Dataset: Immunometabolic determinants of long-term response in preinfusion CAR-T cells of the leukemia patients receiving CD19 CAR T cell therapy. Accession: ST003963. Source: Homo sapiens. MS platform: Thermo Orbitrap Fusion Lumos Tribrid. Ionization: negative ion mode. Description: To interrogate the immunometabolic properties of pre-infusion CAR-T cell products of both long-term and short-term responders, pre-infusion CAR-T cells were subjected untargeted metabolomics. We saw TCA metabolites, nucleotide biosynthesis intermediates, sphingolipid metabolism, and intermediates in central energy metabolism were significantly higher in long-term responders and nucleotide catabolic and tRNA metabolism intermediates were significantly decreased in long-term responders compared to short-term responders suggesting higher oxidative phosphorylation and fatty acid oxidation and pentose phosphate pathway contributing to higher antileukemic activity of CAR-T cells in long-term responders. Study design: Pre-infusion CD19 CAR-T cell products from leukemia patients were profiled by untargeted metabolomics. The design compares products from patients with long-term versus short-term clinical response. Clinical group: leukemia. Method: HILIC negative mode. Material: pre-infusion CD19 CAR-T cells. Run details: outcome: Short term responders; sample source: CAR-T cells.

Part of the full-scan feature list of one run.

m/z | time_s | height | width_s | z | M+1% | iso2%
431.0944 | 378 | 6.8e4 | 2 | - | - | -
597.1111 | 378 | 5.1e4 | 3 | - | - | -
297.0151 | 378 | 4.1e4 | 3 | - | - | -
202.4716 | 378 | 4.0e4 | 7 | - | - | -
325.0342 | 378 | 3.3e4 | 6 | - | - | -
283.0352 | 378 | 3.3e4 | 3 | - | - | -
232.0380 | 378 | 3.3e4 | 5 | - | - | -
115.0402 | 378 | 2.5e5 | 3 | - | - | -
264.0718 | 378 | 1.6e5 | 4 | - | - | -
118.0257 | 378 | 8.6e4 | 3 | - | - | -
220.9699 | 378 | 7.8e4 | 5 | - | - | -
281.0523 | 378 | 7.0e4 | 3 | - | - | -
120.7074 | 378 | 6.6e4 | 3 | - | - | -
121.3830 | 378 | 6.2e4 | 4 | - | - | -
424.0466 | 378 | 5.1e4 | 5 | - | - | -
119.0322 | 379 | 2.9e5 | 5 | - | - | -
483.1026 | 379 | 2.7e5 | 4 | - | - | -
76.0484 | 379 | 1.7e5 | 5 | - | - | -
505.0847 | 379 | 1.3e5 | 5 | - | - | -
338.0643 | 379 | 6.4e4 | 7 | - | - | -
101.0214 | 379 | 4.7e4 | 6 | - | - | -
627.1377 | 379 | 4.0e4 | 3 | - | - | -
263.0656 | 379 | 3.5e4 | 3 | - | - | -
563.0428 | 379 | 3.3e4 | 5 | - | - | -
127.0513 | 379 | 3.2e4 | 39 | - | - | -
439.1387 | 379 | 3.1e4 | 2 | - | - | -
349.0236 | 379 | 3.0e4 | 4 | - | - | -
372.0074 | 379 | 2.8e4 | 5 | - | - | -
202.0931 | 380 | 3.0e5 | 7 | - | - | -
201.6855 | 380 | 1.1e5 | 8 | - | - | -
294.1006 | 380 | 9.2e4 | 4 | - | - | -
649.1193 | 380 | 4.7e4 | 3 | - | - | -
133.0020 | 380 | 2.9e4 | 10 | - | - | -
150.8170 | 380 | 6.3e4 | 4 | - | - | -
250.9960 | 380 | 3.9e4 | 4 | - | - | -
512.1249 | 380 | 3.0e4 | 4 | - | - | -
152.0717 | 380 | 2.8e4 | 5 | - | - | -
330.1111 | 381 | 2.5e5 | 4 | 1 | 19 | -
535.1107 | 381 | 2.0e5 | 4 | - | - | -
202.0995 | 381 | 1.2e5 | 6 | - | - | -
201.0710 | 381 | 9.2e4 | 6 | - | - | -
397.0269 | 381 | 8.5e4 | 5 | - | - | -
316.0823 | 381 | 8.0e4 | 5 | - | - | -
178.2910 | 381 | 7.1e4 | 4 | - | - | -
229.0479 | 381 | 7.0e4 | 4 | - | - | -
133.0602 | 381 | 6.7e4 | 4 | - | - | -
548.1358 | 381 | 4.9e4 | 4 | - | - | -
291.0056 | 381 | 4.8e4 | 6 | - | - | -
352.0931 | 381 | 4.7e4 | 9 | - | - | -
149.0642 | 381 | 4.6e4 | 4 | - | - | -
679.1455 | 381 | 4.2e4 | 4 | - | - | -
355.0421 | 381 | 4.0e4 | 6 | - | - | -
513.1288 | 381 | 2.6e5 | 4 | - | - | -
303.1235 | 381 | 2.4e5 | 5 | 1 | 15 | -
73.0295 | 381 | 2.3e5 | 76 | - | - | -
172.0494 | 381 | 1.9e5 | 4 | - | - | -
368.1561 | 381 | 1.9e5 | 6 | - | - | -
382.1191 | 381 | 1.9e5 | 5 | - | - | -
360.1373 | 381 | 1.9e5 | 3 | - | - | -
202.0582 | 381 | 1.8e5 | 6 | - | - | -
346.1094 | 381 | 1.8e5 | 4 | - | - | -
209.0291 | 381 | 1.7e5 | 5 | - | - | -
202.0963 | 381 | 1.6e5 | 9 | - | - | -
105.0743 | 381 | 1.2e5 | 5 | - | - | -
258.0303 | 381 | 1.1e5 | 5 | - | - | -
87.0637 | 381 | 1.1e5 | 4 | - | - | -
202.4752 | 381 | 1.0e5 | 6 | - | - | -
133.0143 | 381 | 9.9e4 | 4 | - | - | -
333.1500 | 381 | 9.4e4 | 4 | - | - | -
324.1276 | 381 | 8.2e4 | 3 | - | - | -
175.0249 | 381 | 8.1e4 | 4 | - | - | -
202.1056 | 381 | 7.4e4 | 5 | - | - | -
202.8097 | 381 | 7.2e4 | 7 | - | - | -
211.0261 | 381 | 7.2e4 | 4 | - | - | -
151.3266 | 381 | 7.0e4 | 4 | - | - | -
284.2675 | 381 | 6.9e4 | 11 | - | - | -
209.0760 | 381 | 6.6e4 | 3 | - | - | -
427.0534 | 381 | 6.4e4 | 5 | - | - | -
233.0085 | 381 | 6.4e4 | 5 | - | - | -
120.0569 | 381 | 6.2e4 | 15 | - | - | -
262.0643 | 381 | 6.0e4 | 4 | - | - | -
385.0690 | 381 | 5.4e4 | 4 | - | - | -
189.0265 | 381 | 5.0e4 | 4 | - | - | -
257.0194 | 381 | 4.7e4 | 5 | - | - | -
379.0502 | 381 | 4.0e4 | 3 | - | - | -
243.0062 | 381 | 3.9e4 | 20 | - | - | -
313.0620 | 381 | 3.9e4 | 5 | - | - | -
151.5429 | 381 | 3.8e4 | 4 | - | - | -
454.0729 | 381 | 3.7e4 | 2 | - | - | -
265.0108 | 381 | 3.4e4 | 8 | - | - | -
593.0695 | 381 | 3.4e4 | 4 | - | - | -
175.0571 | 381 | 3.2e4 | 3 | - | - | -
701.1282 | 381 | 3.1e4 | 3 | - | - | -
116.9286 | 382 | 3.0e5 | 13 | - | - | -
543.1552 | 382 | 2.2e5 | 3 | - | - | -
231.0113 | 382 | 1.9e5 | 6 | - | - | -
233.0738 | 382 | 1.9e5 | 6 | - | - | -
565.1366 | 382 | 1.8e5 | 3 | - | - | -
368.0913 | 382 | 1.8e5 | 4 | - | - | -
320.0301 | 382 | 1.4e5 | 4 | - | - | -
99.0088 | 382 | 1.1e5 | 9 | - | - | -
355.1318 | 382 | 1.1e5 | 3 | - | - | -
236.0483 | 382 | 1.1e5 | 5 | - | - | -
202.0449 | 382 | 7.4e4 | 2 | - | - | -
201.3515 | 382 | 6.8e4 | 3 | - | - | -
578.1621 | 382 | 6.3e4 | 3 | - | - | -
291.0797 | 382 | 4.8e4 | 4 | - | - | -
202.1280 | 382 | 4.3e4 | 4 | - | - | -
199.0230 | 382 | 4.2e4 | 15 | - | - | -
287.0455 | 382 | 4.0e4 | 3 | - | - | -
202.0270 | 382 | 4.0e4 | 4 | - | - | -
101.0608 | 382 | 3.6e4 | 10 | - | - | -
181.0762 | 382 | 3.5e4 | 9 | - | - | -
440.0779 | 382 | 3.1e4 | 5 | - | - | -
129.0558 | 383 | 2.1e5 | 9 | - | - | -
183.0761 | 383 | 5.2e4 | 6 | - | - | -
284.0459 | 383 | 3.8e4 | 4 | - | - | -
254.0521 | 383 | 3.3e4 | 4 | - | - | -
337.0588 | 383 | 2.1e5 | 5 | - | - | -
141.0214 | 383 | 1.1e5 | 7 | - | - | -
451.0979 | 383 | 6.8e4 | 4 | - | - | -
142.0873 | 383 | 5.0e4 | 10 | - | - | -
168.0667 | 383 | 3.9e4 | 10 | - | - | -
307.0325 | 384 | 1.0e5 | 5 | - | - | -
419.0622 | 384 | 7.7e4 | 5 | - | - | -
295.0646 | 384 | 6.5e4 | 10 | - | - | -
421.0714 | 384 | 6.2e4 | 4 | - | - | -
194.9889 | 384 | 5.5e4 | 10 | - | - | -
464.1222 | 384 | 2.8e4 | 5 | - | - | -
127.0013 | 384 | 1.1e5 | 9 | - | - | -
389.0353 | 384 | 4.1e4 | 5 | - | - | -
116.9725 | 385 | 2.1e5 | 4 | - | - | -
305.0230 | 385 | 2.8e5 | 5 | 1 | 11 | -
358.9462 | 385 | 5.4e4 | 5 | - | - | -
469.0291 | 385 | 4.6e4 | 4 | - | - | -
440.9492 | 385 | 3.4e4 | 4 | - | - | -
267.0653 | 385 | 3.1e4 | 7 | - | - | -
154.9474 | 386 | 2.1e5 | 8 | - | - | -
254.9610 | 386 | 1.7e5 | 7 | - | - | -
202.0612 | 386 | 1.7e5 | 9 | - | - | -
256.9610 | 386 | 1.7e5 | 6 | - | - | -
292.8914 | 386 | 1.6e5 | 7 | - | - | -
387.0262 | 386 | 1.4e5 | 5 | 1 | 12 | -
244.0357 | 386 | 1.1e5 | 9 | - | - | -
370.8687 | 386 | 9.1e4 | 6 | 1 | 19 | -
310.9020 | 386 | 8.9e4 | 6 | - | - | -
350.0833 | 386 | 8.8e4 | 5 | - | - | -
173.9575 | 386 | 8.5e4 | 9 | - | - | -
334.9383 | 386 | 6.1e4 | 7 | - | - | -
336.9098 | 386 | 5.1e4 | 5 | - | - | -
432.0864 | 386 | 4.3e4 | 5 | - | - | -
278.9974 | 386 | 4.0e4 | 6 | - | - | -
208.0589 | 386 | 3.6e4 | 6 | - | - | -
263.9398 | 386 | 3.6e4 | 4 | - | - | -
360.0425 | 386 | 3.6e4 | 8 | - | - | -
374.8946 | 386 | 3.5e4 | 5 | - | - | -
280.9784 | 386 | 3.4e4 | 3 | - | - | -
362.9820 | 386 | 3.2e4 | 4 | - | - | -
293.8909 | 386 | 3.0e4 | 7 | - | - | -
254.9063 | 386 | 3.0e4 | 5 | - | - | -
115.0401 | 386 | 2.4e5 | 9 | - | - | -
141.0256 | 386 | 2.9e4 | 6 | - | - | -
210.9313 | 387 | 1.4e5 | 6 | - | - | -
141.0227 | 387 | 9.0e4 | 10 | - | - | -
141.0239 | 387 | 6.4e4 | 6 | - | - | -
396.9307 | 387 | 3.5e4 | 5 | - | - | -
233.9784 | 387 | 2.8e4 | 10 | - | - | -
395.1438 | 387 | 2.8e4 | 7 | - | - | -
208.9343 | 387 | 3.3e5 | 6 | - | - | -
286.9119 | 387 | 1.4e5 | 6 | - | - | -
91.0302 | 387 | 1.2e5 | 8 | - | - | -
314.9280 | 387 | 1.1e5 | 6 | - | - | -
235.9535 | 387 | 1.1e5 | 5 | - | - | -
233.9242 | 387 | 8.4e4 | 8 | - | - | -
276.9428 | 387 | 6.0e4 | 6 | - | - | -
288.9088 | 387 | 5.8e4 | 6 | - | - | -
278.0004 | 387 | 5.3e4 | 5 | - | - | -
336.9641 | 387 | 5.0e4 | 5 | - | - | -
209.9339 | 387 | 4.3e4 | 6 | - | - | -
314.9789 | 387 | 4.0e4 | 7 | - | - | -
178.9838 | 387 | 3.4e4 | 9 | - | - | -
328.9589 | 387 | 3.2e4 | 5 | - | - | -
246.0328 | 387 | 3.2e4 | 8 | - | - | -
418.9128 | 387 | 2.9e4 | 4 | - | - | -
268.9421 | 387 | 2.9e4 | 6 | - | - | -
338.9640 | 387 | 2.9e4 | 5 | - | - | -
271.0546 | 388 | 1.2e5 | 8 | - | - | -
250.9815 | 388 | 1.1e5 | 6 | - | - | -
119.9471 | 388 | 7.6e4 | 6 | - | - | -
118.9696 | 388 | 6.4e4 | 8 | - | - | -
313.9311 | 388 | 6.1e4 | 5 | - | - | -
292.9458 | 388 | 5.6e4 | 7 | - | - | -
234.9215 | 388 | 5.4e4 | 7 | - | - | -
174.9547 | 388 | 5.3e4 | 9 | - | - | -
252.9785 | 388 | 4.3e4 | 6 | - | - | -
236.9529 | 388 | 3.7e4 | 5 | - | - | -
236.9712 | 388 | 2.9e4 | 7 | - | - | -
299.0063 | 388 | 2.8e4 | 5 | - | - | -
92.9280 | 388 | 1.3e5 | 2 | - | - | -
94.9250 | 388 | 8.6e4 | 2 | - | - | -
173.0041 | 388 | 5.6e4 | 6 | - | - | -
403.0003 | 388 | 3.7e4 | 2 | - | - | -
132.8678 | 388 | 3.7e4 | 7 | - | - | -
215.0324 | 388 | 3.3e4 | 4 | - | - | -
194.9399 | 388 | 3.1e4 | 7 | - | - | -
165.0339 | 389 | 1.0e5 | 7 | - | - | -
143.9914 | 389 | 8.8e4 | 8 | - | - | -
320.9970 | 389 | 8.2e4 | 3 | - | - | -
271.0295 | 389 | 6.0e4 | 3 | - | - | -
241.0033 | 389 | 3.7e4 | 3 | - | - | -
196.9946 | 390 | 3.2e5 | 9 | - | - | -
129.0558 | 390 | 1.9e5 | 6 | - | - | -
189.0267 | 390 | 1.4e5 | 7 | - | - | -
418.9744 | 390 | 5.7e4 | 2 | - | - | -
87.0088 | 390 | 2.9e5 | 7 | - | - | -
284.0541 | 390 | 9.3e4 | 9 | - | - | -
241.0928 | 390 | 8.4e4 | 3 | - | - | -
87.0200 | 390 | 7.7e4 | 8 | - | - | -
287.0035 | 390 | 5.9e4 | 6 | - | - | -
256.9772 | 390 | 4.8e4 | 8 | - | - | -
108.9020 | 390 | 3.5e4 | 3 | - | - | -
110.8991 | 390 | 3.3e4 | 2 | - | - | -
516.9507 | 390 | 2.9e4 | 3 | - | - | -
163.0612 | 391 | 1.1e5 | 3 | - | - | -
223.0275 | 391 | 3.4e4 | 2 | - | - | -
238.9939 | 391 | 1.7e5 | 9 | - | - | -
336.9710 | 392 | 3.1e5 | 8 | - | - | -
434.9479 | 392 | 2.2e5 | 8 | 1 | 12 | 23
98.0248 | 392 | 1.8e5 | 12 | - | - | -
202.0408 | 392 | 5.3e4 | 7 | - | - | -
197.0935 | 392 | 4.6e4 | 8 | - | - | -
87.0088 | 392 | 2.6e5 | 3 | - | - | -
115.0401 | 392 | 2.5e5 | 7 | - | - | -
116.0255 | 392 | 2.2e5 | 19 | - | - | -
252.9522 | 392 | 2.0e5 | 4 | - | - | -
328.9005 | 392 | 1.9e5 | 6 | - | - | -
426.8775 | 392 | 1.5e5 | 4 | - | - | -
532.9250 | 392 | 1.2e5 | 8 | 1 | 17 | 27
91.0302 | 392 | 1.2e5 | 7 | - | - | -
330.8982 | 392 | 1.1e5 | 4 | - | - | -
428.8754 | 392 | 9.0e4 | 6 | - | - | -
524.8546 | 392 | 7.6e4 | 6 | - | - | -
526.8527 | 392 | 6.1e4 | 3 | - | - | -
622.8320 | 392 | 6.0e4 | 6 | - | - | -
350.9292 | 392 | 5.6e4 | 4 | - | - | -
154.9755 | 392 | 5.2e4 | 3 | - | - | -
214.9964 | 392 | 5.0e4 | 6 | - | - | -
157.2607 | 392 | 4.9e4 | 4 | - | - | -
178.2932 | 392 | 4.8e4 | 4 | - | - | -
624.8304 | 392 | 4.4e4 | 4 | - | - | -
156.4932 | 392 | 3.2e4 | 4 | - | - | -
157.4908 | 392 | 3.1e4 | 3 | - | - | -
202.0611 | 393 | 2.8e5 | 4 | - | - | -
101.0244 | 393 | 1.7e5 | 3 | - | - | -
202.0516 | 393 | 1.1e5 | 4 | - | - | -
202.0549 | 393 | 8.9e4 | 6 | - | - | -
172.9857 | 393 | 8.4e4 | 6 | - | - | -
454.9188 | 393 | 7.6e4 | 4 | - | - | -
143.9705 | 393 | 6.6e4 | 6 | - | - | -
109.0408 | 393 | 6.2e4 | 83 | - | - | -
650.8737 | 393 | 5.1e4 | 4 | - | - | -
185.9808 | 393 | 3.2e4 | 5 | - | - | -
157.2632 | 393 | 3.0e4 | 4 | - | - | -
202.0931 | 393 | 2.9e5 | 5 | - | - | -
744.8538 | 393 | 2.1e5 | 4 | 1 | 15 | 51
202.0963 | 393 | 2.0e5 | 6 | - | - | -
201.6839 | 393 | 1.4e5 | 2 | - | - | -
202.4723 | 393 | 1.2e5 | 4 | 3 | 41 | -
202.0996 | 393 | 1.2e5 | 3 | - | - | -
202.1024 | 393 | 8.9e4 | 4 | - | - | -
338.9291 | 393 | 8.2e4 | 4 | - | - | -
201.0711 | 393 | 7.8e4 | 4 | - | - | -
552.8967 | 393 | 7.2e4 | 4 | - | - | -
630.9029 | 393 | 7.1e4 | 8 | - | - | -
356.9414 | 393 | 6.9e4 | 4 | - | - | -
436.9061 | 393 | 6.4e4 | 4 | - | - | -
201.3524 | 393 | 5.7e4 | 3 | - | - | -
89.8136 | 393 | 5.3e4 | 3 | - | - | -
156.7203 | 393 | 4.8e4 | 5 | - | - | -
534.8834 | 393 | 4.5e4 | 3 | - | - | -
279.3758 | 393 | 4.3e4 | 6 | - | - | -
338.9689 | 393 | 4.2e4 | 8 | - | - | -
187.0016 | 393 | 4.2e4 | 6 | - | - | -
632.9015 | 393 | 3.2e4 | 7 | - | - | -
337.9746 | 393 | 3.1e4 | 7 | - | - | -
216.9942 | 393 | 2.8e4 | 8 | - | - | -
438.9041 | 393 | 2.8e4 | 3 | - | - | -
728.8805 | 394 | 3.8e4 | 6 | - | - | -
210.9624 | 395 | 9.4e4 | 8 | - | - | -
453.8963 | 395 | 3.2e4 | 6 | - | - | -
268.1302 | 396 | 5.6e4 | 4 | - | - | -
323.0443 | 396 | 4.5e4 | 3 | - | - | -
235.9736 | 396 | 2.8e4 | 8 | - | - | -
114.0197 | 396 | 1.0e5 | 25 | - | - | -
163.0611 | 396 | 6.1e4 | 3 | - | - | -
222.0299 | 396 | 4.3e4 | 3 | - | - | -
223.0274 | 396 | 3.7e4 | 3 | - | - | -
159.9653 | 397 | 1.3e5 | 10 | - | - | -
202.0579 | 397 | 1.1e5 | 5 | - | - | -
114.9363 | 397 | 4.5e4 | 17 | - | - | -
136.0405 | 397 | 2.8e4 | 32 | - | - | -
295.0645 | 397 | 3.4e4 | 3 | - | - | -
162.9399 | 398 | 1.4e5 | 4 | - | - | -
124.1219 | 398 | 1.1e5 | 4 | - | - | -
270.9349 | 398 | 7.0e4 | 8 | - | - | -
466.8888 | 398 | 3.3e4 | 4 | - | - | -
406.8679 | 398 | 3.2e4 | 4 | - | - | -
115.0401 | 398 | 2.6e5 | 9 | - | - | -
121.0296 | 398 | 1.7e5 | 4 | - | - | -
91.0302 | 398 | 1.2e5 | 3 | - | - | -
368.9119 | 398 | 3.7e4 | 5 | - | - | -
330.9542 | 398 | 2.9e4 | 13 | - | - | -
129.0558 | 399 | 1.9e5 | 19 | 1 | 7 | -
123.9021 | 399 | 3.6e4 | 15 | - | - | -
236.9713 | 399 | 3.2e4 | 14 | - | - | -
390.8942 | 399 | 2.9e4 | 7 | - | - | -
132.8679 | 399 | 4.3e4 | 13 | - | - | -
256.9611 | 400 | 1.4e5 | 11 | - | - | -
119.0251 | 400 | 5.2e4 | 33 | - | - | -
236.9529 | 400 | 3.6e4 | 9 | - | - | -
234.9759 | 400 | 9.1e4 | 15 | - | - | -
87.0088 | 401 | 2.9e5 | 10 | 1 | 3 | -
91.0302 | 401 | 1.2e5 | 3 | - | - | -
250.9817 | 401 | 8.4e4 | 10 | - | - | -
92.9280 | 401 | 3.3e4 | 13 | - | - | -
201.6820 | 401 | 3.3e4 | 8 | - | - | -
134.8652 | 401 | 2.9e4 | 12 | - | - | -
231.9783 | 401 | 2.8e4 | 17 | - | - | -
278.0005 | 402 | 6.3e4 | 16 | - | - | -
89.0266 | 402 | 3.2e4 | 16 | - | - | -
252.9787 | 402 | 3.1e4 | 11 | - | - | -
286.8984 | 402 | 3.0e4 | 8 | - | - | -
197.9941 | 402 | 3.3e4 | 18 | - | - | -
112.9893 | 402 | 2.8e4 | 11 | - | - | -
271.0547 | 403 | 7.1e4 | 16 | - | - | -
217.0029 | 403 | 2.0e5 | 16 | - | - | -
119.9471 | 403 | 5.6e4 | 15 | - | - | -
230.9800 | 403 | 4.3e4 | 16 | - | - | -
173.0042 | 403 | 3.8e4 | 15 | - | - | -
194.9062 | 403 | 3.4e4 | 14 | - | - | -
374.9201 | 404 | 3.3e4 | 13 | - | - | -
116.9286 | 404 | 2.0e5 | 16 | - | - | -
100.0041 | 404 | 1.9e5 | 44 | - | - | -
208.9344 | 405 | 3.2e5 | 13 | - | - | -
210.9314 | 405 | 1.3e5 | 14 | - | - | -
215.9599 | 405 | 4.4e4 | 17 | - | - | -
235.9536 | 405 | 1.8e5 | 14 | - | - | -
313.9311 | 405 | 1.0e5 | 13 | - | - | -
209.9340 | 405 | 3.9e4 | 14 | - | - | -
286.9120 | 406 | 1.1e5 | 13 | - | - | -
141.0200 | 406 | 5.5e4 | 10 | - | - | -
125.1253 | 406 | 1.8e5 | 5 | - | - | -
288.9090 | 407 | 5.1e4 | 13 | - | - | -
144.9919 | 407 | 2.9e4 | 21 | - | - | -
209.0995 | 408 | 3.5e4 | 10 | - | - | -
165.0193 | 408 | 1.2e5 | 9 | - | - | -
96.9763 | 409 | 9.4e4 | 15 | - | - | -
263.9398 | 409 | 5.3e4 | 9 | - | - | -
202.0542 | 409 | 5.2e4 | 10 | - | - | -
214.9684 | 409 | 4.1e4 | 13 | - | - | -
273.9787 | 409 | 3.6e4 | 8 | - | - | -
163.0401 | 409 | 2.8e4 | 31 | - | - | -
115.0401 | 409 | 2.5e5 | 6 | - | - | -
298.0836 | 409 | 2.1e5 | 5 | 1 | 13 | -
103.0401 | 409 | 1.1e5 | 35 | - | - | -
285.9999 | 409 | 1.1e5 | 10 | - | - | -
174.9547 | 409 | 1.0e5 | 16 | - | - | -
353.1025 | 409 | 9.2e4 | 4 | 1 | 20 | -
222.0988 | 409 | 9.2e4 | 5 | - | - | -
320.9971 | 409 | 6.9e4 | 18 | - | - | -
290.9689 | 409 | 6.8e4 | 5 | - | - | -
158.9391 | 409 | 6.8e4 | 17 | - | - | -
201.0774 | 409 | 4.8e4 | 4 | - | - | -
181.0143 | 409 | 4.6e4 | 4 | - | - | -
191.0198 | 409 | 4.6e4 | 16 | - | - | -
293.0811 | 409 | 4.1e4 | 4 | - | - | -
432.9539 | 409 | 4.0e4 | 4 | - | - | -
380.0869 | 409 | 3.6e4 | 5 | - | - | -
123.0219 | 409 | 3.5e4 | 47 | - | - | -
263.9497 | 409 | 3.1e4 | 9 | - | - | -
363.1915 | 409 | 3.0e4 | 4 | - | - | -
125.1190 | 409 | 2.9e4 | 5 | - | - | -
274.0390 | 409 | 2.8e4 | 4 | - | - | -
202.0897 | 410 | 3.2e5 | 15 | - | - | -
187.0976 | 410 | 2.3e5 | 4 | - | - | -
72.9931 | 410 | 2.2e5 | 20 | - | - | -
145.0506 | 410 | 2.2e5 | 5 | - | - | -
123.1157 | 410 | 2.0e5 | 5 | - | - | -
159.0663 | 410 | 1.5e5 | 6 | - | - | -
127.0764 | 410 | 1.1e5 | 4 | - | - | -
99.0088 | 410 | 1.1e5 | 23 | - | - | -
116.0717 | 410 | 7.8e4 | 5 | - | - | -
142.0411 | 410 | 7.0e4 | 216 | - | - | -
175.0613 | 410 | 4.3e4 | 5 | - | - | -
220.1097 | 410 | 3.7e4 | 5 | - | - | -
231.1233 | 410 | 2.9e4 | 2 | - | - | -
116.0354 | 410 | 2.5e5 | 12 | - | - | -
102.0197 | 410 | 1.9e5 | 15 | - | - | -
87.0451 | 410 | 1.5e5 | 3 | - | - | -
180.0666 | 410 | 8.3e4 | 6 | - | - | -
